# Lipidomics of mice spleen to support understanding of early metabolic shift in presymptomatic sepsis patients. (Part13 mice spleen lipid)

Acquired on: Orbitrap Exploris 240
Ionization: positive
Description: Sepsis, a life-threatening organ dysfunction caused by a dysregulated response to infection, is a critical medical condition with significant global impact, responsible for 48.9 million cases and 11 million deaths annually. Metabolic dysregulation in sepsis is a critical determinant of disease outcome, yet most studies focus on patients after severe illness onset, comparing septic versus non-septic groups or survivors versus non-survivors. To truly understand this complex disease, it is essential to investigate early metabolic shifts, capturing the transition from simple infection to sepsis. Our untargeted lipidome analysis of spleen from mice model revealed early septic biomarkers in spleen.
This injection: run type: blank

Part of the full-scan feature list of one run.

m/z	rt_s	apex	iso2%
731.536	791	2.7e5	-
728.536	791	2.6e5	-
682.180	791	2.3e5	-
739.552	792	5.1e5	-
796.585	792	3.8e5	-
760.060	792	3.6e5	-
806.093	792	3.3e5	-
805.460	792	3.2e5	-
785.327	792	3.1e5	-
909.238	792	3.1e5	-
816.599	792	2.9e5	-
820.603	792	2.9e5	-
736.041	792	2.6e5	-
727.542	792	2.5e5	-
897.663	792	2.3e5	-
869.450	792	2.2e5	-
745.049	792	2.2e5	-
1072.307	792	5.4e6	90
774.569	792	7.0e5	-
803.590	792	6.6e5	-
752.558	792	5.2e5	-
1128.372	792	5.0e5	99
789.578	792	4.3e5	-
810.845	792	4.3e5	-
701.526	792	3.9e5	-
829.107	792	3.7e5	-
786.578	792	3.6e5	-
881.260	792	3.4e5	-
716.523	792	3.3e5	-
908.239	792	2.9e5	-
614.484	792	2.6e5	-
776.903	792	2.5e5	-
801.089	792	2.5e5	-
1082.553	792	2.3e5	-
1007.728	792	2.3e5	-
792.333	793	4.5e5	-
784.575	793	4.1e5	-
740.551	793	4.0e5	-
570.458	793	3.9e5	-
842.620	793	3.9e5	-
